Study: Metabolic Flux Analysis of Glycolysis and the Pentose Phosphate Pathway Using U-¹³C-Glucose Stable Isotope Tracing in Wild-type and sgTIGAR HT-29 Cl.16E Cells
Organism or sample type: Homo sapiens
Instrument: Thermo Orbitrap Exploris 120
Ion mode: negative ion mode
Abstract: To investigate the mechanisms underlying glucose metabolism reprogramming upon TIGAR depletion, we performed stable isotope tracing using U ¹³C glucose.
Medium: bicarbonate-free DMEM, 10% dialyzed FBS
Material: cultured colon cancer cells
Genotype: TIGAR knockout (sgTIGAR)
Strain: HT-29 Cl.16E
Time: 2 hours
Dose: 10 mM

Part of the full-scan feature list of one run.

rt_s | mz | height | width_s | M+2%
24 | 838.5602 | 9.3e5 | 4 | -
24 | 774.5660 | 6.7e5 | 5 | -
24 | 277.2173 | 6.7e5 | 2 | -
24 | 796.3427 | 6.0e5 | 2 | -
24 | 90.7312 | 5.4e5 | 2 | -
24 | 784.3233 | 5.2e5 | 1 | -
24 | 210.0772 | 5.0e5 | 1 | -
24 | 827.5934 | 4.5e5 | 2 | -
24 | 768.3111 | 3.9e5 | 2 | -
24 | 848.5838 | 3.2e5 | 2 | -
24 | 801.5783 | 3.0e5 | 2 | -
24 | 128.0354 | 2.5e5 | 62 | -
24 | 84.7260 | 2.2e5 | 5 | -
24 | 277.1445 | 7.5e5 | 2 | -
24 | 422.3275 | 7.4e5 | 2 | -
24 | 218.9861 | 6.4e5 | 1 | -
24 | 87.8405 | 5.8e5 | 2 | -
24 | 868.6063 | 5.3e5 | 3 | -
24 | 155.0714 | 3.2e5 | 3 | -
24 | 698.5130 | 3.0e5 | 4 | -
24 | 72.9931 | 2.4e5 | 3 | -
24 | 390.2683 | 1.8e5 | 2 | -
25 | 357.1495 | 1.8e6 | 4 | -
25 | 239.2016 | 1.7e6 | 3 | -
25 | 804.5765 | 1.1e6 | 5 | -
25 | 774.5431 | 9.6e5 | 5 | -
25 | 165.0409 | 9.3e5 | 1 | -
25 | 251.2016 | 9.1e5 | 3 | -
25 | 771.5295 | 6.3e5 | 3 | -
25 | 756.2927 | 6.0e5 | 3 | -
25 | 152.0353 | 5.6e5 | 1 | -
25 | 149.0095 | 5.5e5 | 1 | -
25 | 262.9760 | 5.5e5 | 2 | -
25 | 267.2642 | 4.7e5 | 3 | -
25 | 734.5138 | 4.5e5 | 2 | -
25 | 750.5647 | 3.3e5 | 2 | -
25 | 325.2746 | 2.7e5 | 2 | -
25 | 762.5077 | 1.3e6 | 4 | -
25 | 764.5229 | 1.1e6 | 3 | -
25 | 802.5599 | 1.0e6 | 5 | -
25 | 754.2957 | 7.2e5 | 4 | -
25 | 841.5789 | 6.1e5 | 4 | -
25 | 793.5353 | 6.0e5 | 7 | -
25 | 149.0608 | 5.9e5 | 5 | -
25 | 90.7313 | 5.7e5 | 4 | -
25 | 736.4923 | 5.3e5 | 4 | -
25 | 770.3082 | 4.2e5 | 2 | -
25 | 599.1997 | 2.7e5 | 1 | -
25 | 90.8427 | 2.4e5 | 4 | -
25 | 438.2658 | 1.9e5 | 3 | -
25 | 814.5606 | 1.2e6 | 5 | -
25 | 820.5967 | 7.9e5 | 5 | -
25 | 742.5391 | 7.6e5 | 6 | -
25 | 87.8406 | 6.2e5 | 2 | -
25 | 309.2048 | 4.9e5 | 2 | -
25 | 748.5500 | 4.9e5 | 4 | -
25 | 169.0870 | 4.7e5 | 2 | -
25 | 831.5948 | 4.6e5 | 5 | -
25 | 298.1296 | 3.9e5 | 8 | -
25 | 283.2279 | 3.1e5 | 4 | -
25 | 125.0972 | 2.9e5 | 1 | -
25 | 87.9521 | 2.7e5 | 5 | -
25 | 734.4781 | 2.3e5 | 4 | -
25 | 388.2528 | 2.2e5 | 3 | -
25 | 90.9552 | 2.1e5 | 5 | -
25 | 873.5668 | 1.8e5 | 6 | -
25 | 764.5443 | 1.8e6 | 5 | 28
25 | 299.2591 | 1.6e6 | 4 | -
25 | 773.5464 | 7.3e5 | 5 | -
25 | 248.9733 | 6.8e5 | 3 | -
25 | 217.9764 | 6.4e5 | 1 | -
25 | 295.2279 | 5.2e5 | 4 | -
25 | 625.2340 | 4.8e5 | 2 | -
25 | 777.5481 | 4.8e5 | 5 | -
25 | 740.5237 | 4.7e5 | 3 | -
25 | 716.5236 | 4.0e5 | 5 | -
25 | 283.1374 | 3.9e5 | 2 | -
25 | 339.1812 | 3.8e5 | 2 | -
25 | 534.2838 | 3.5e5 | 2 | -
25 | 627.2310 | 3.4e5 | 2 | -
25 | 87.6166 | 3.0e5 | 4 | -
25 | 791.5192 | 2.0e5 | 3 | -
26 | 239.1289 | 1.5e6 | 2 | -
26 | 736.5134 | 1.3e6 | 4 | 31
26 | 135.0452 | 1.1e6 | 2 | -
26 | 144.0455 | 9.0e5 | 1 | -
26 | 362.2912 | 4.1e5 | 3 | -
26 | 819.5514 | 3.7e5 | 7 | -
26 | 197.0204 | 3.6e5 | 1 | -
26 | 556.2680 | 3.2e5 | 3 | -
26 | 700.5286 | 2.9e5 | 3 | -
26 | 737.4961 | 2.8e5 | 2 | -
26 | 821.5662 | 2.7e5 | 6 | -
26 | 810.5293 | 1.8e5 | 1 | -
26 | 714.5079 | 1.4e6 | 4 | -
26 | 168.9894 | 1.3e6 | 9 | -
26 | 151.0401 | 4.9e5 | 2 | -
26 | 686.4766 | 4.7e5 | 4 | -
26 | 195.0662 | 4.5e5 | 1 | -
26 | 688.4927 | 4.4e5 | 4 | -
26 | 295.1891 | 3.3e5 | 2 | -
26 | 373.1445 | 3.3e5 | 2 | -
26 | 249.1860 | 3.1e5 | 3 | -
26 | 712.4919 | 2.6e5 | 2 | -
26 | 411.2382 | 2.5e5 | 3 | -
26 | 150.0020 | 1.8e5 | 1 | -
26 | 281.1734 | 1.3e6 | 2 | -
26 | 224.0565 | 1.3e6 | 1 | -
26 | 708.4460 | 8.6e5 | 5 | -
26 | 253.1448 | 5.4e5 | 3 | -
26 | 255.1967 | 5.1e5 | 3 | -
26 | 287.1500 | 2.8e5 | 2 | -
26 | 427.2249 | 2.5e5 | 2 | -
26 | 253.1810 | 2.1e5 | 4 | -
26 | 734.4973 | 2.1e5 | 2 | -
26 | 315.2192 | 2.0e5 | 3 | -
26 | 900.5937 | 2.0e5 | 3 | -
26 | 223.1704 | 1.7e6 | 4 | -
26 | 121.0296 | 1.4e6 | 1 | -
26 | 413.2091 | 6.4e5 | 4 | -
26 | 235.1704 | 3.2e5 | 2 | -
26 | 283.2560 | 2.9e5 | 2 | -
26 | 554.2523 | 2.2e5 | 2 | -
26 | 351.1237 | 2.1e5 | 2 | -
26 | 330.2382 | 1.9e5 | 2 | -
26 | 717.5270 | 1.9e5 | 4 | -
27 | 734.4606 | 6.9e5 | 5 | -
27 | 311.2228 | 5.5e5 | 4 | -
27 | 410.2346 | 4.7e5 | 4 | -
27 | 94.0047 | 4.0e5 | 1 | -
27 | 672.4974 | 3.1e5 | 5 | -
27 | 314.1035 | 2.2e5 | 2 | -
27 | 448.9678 | 2.2e5 | 2 | -
27 | 611.2183 | 1.9e5 | 1 | -
27 | 738.4564 | 1.9e5 | 1 | -
27 | 820.5549 | 1.8e5 | 2 | -
27 | 267.1577 | 1.4e6 | 2 | -
27 | 314.2160 | 7.9e5 | 4 | -
27 | 225.0719 | 3.5e5 | 2 | -
27 | 285.1344 | 3.4e5 | 4 | -
27 | 201.0252 | 3.2e5 | 5 | -
27 | 326.2160 | 2.8e5 | 2 | -
27 | 687.4798 | 2.6e5 | 5 | -
27 | 586.9441 | 2.4e5 | 2 | -
27 | 537.3646 | 2.3e5 | 4 | -
27 | 745.5148 | 2.2e5 | 5 | -
27 | 706.4301 | 5.2e5 | 5 | -
27 | 300.2003 | 3.7e5 | 3 | -
27 | 328.1190 | 3.6e5 | 2 | -
27 | 224.1656 | 1.8e5 | 3 | -
28 | 680.4144 | 3.5e5 | 5 | -
28 | 354.1088 | 2.1e5 | 1 | -
28 | 219.1391 | 2.0e5 | 3 | -
28 | 154.9474 | 1.9e5 | 69 | -
28 | 312.2004 | 1.9e5 | 3 | -
28 | 84.9907 | 4.8e5 | 1 | -
28 | 279.1576 | 3.8e5 | 3 | -
28 | 654.3414 | 3.3e5 | 4 | -
28 | 239.1653 | 2.6e5 | 3 | -
28 | 257.2123 | 2.1e5 | 4 | -
28 | 766.5156 | 2.0e5 | 5 | -
28 | 632.3573 | 1.8e5 | 4 | -
28 | 230.9969 | 7.0e5 | 1 | -
28 | 241.1810 | 5.8e5 | 3 | -
28 | 207.1391 | 4.5e5 | 7 | -
28 | 630.3415 | 3.8e5 | 4 | -
28 | 286.1847 | 2.1e5 | 2 | -
28 | 245.1395 | 1.9e5 | 2 | -
28 | 847.5824 | 1.9e5 | 4 | -
28 | 253.1417 | 1.4e6 | 2 | -
28 | 182.0095 | 5.6e5 | 1 | -
28 | 628.3257 | 2.3e5 | 5 | -
29 | 146.9660 | 9.1e5 | 2 | -
29 | 313.2385 | 4.6e5 | 6 | -
29 | 253.1235 | 3.9e5 | 2 | -
29 | 265.1574 | 2.4e5 | 2 | -
29 | 611.3313 | 2.1e5 | 2 | -
29 | 371.0594 | 1.9e5 | 2 | -
29 | 241.0731 | 1.6e6 | 2 | -
29 | 93.0094 | 1.1e6 | 1 | -
29 | 761.5818 | 1.0e6 | 5 | 12
29 | 582.3418 | 1.0e6 | 5 | -
29 | 273.1272 | 8.6e5 | 5 | -
29 | 759.5657 | 7.0e5 | 5 | -
29 | 309.1706 | 4.3e5 | 4 | -
29 | 236.0963 | 3.4e5 | 2 | -
29 | 283.1340 | 2.6e5 | 2 | -
29 | 251.1652 | 2.4e5 | 3 | -
29 | 656.3574 | 2.3e5 | 4 | -
29 | 162.9824 | 1.9e6 | 1 | -
29 | 606.3414 | 3.9e5 | 5 | -
29 | 534.3201 | 3.0e5 | 6 | -
29 | 469.3646 | 2.0e5 | 4 | -
29 | 215.0020 | 1.2e6 | 1 | -
29 | 221.1547 | 1.2e6 | 3 | -
29 | 158.1267 | 1.2e6 | 1 | -
29 | 295.1340 | 8.9e5 | 3 | -
29 | 227.1653 | 7.9e5 | 4 | -
29 | 265.1420 | 4.3e5 | 3 | -
29 | 733.5504 | 3.9e5 | 5 | -
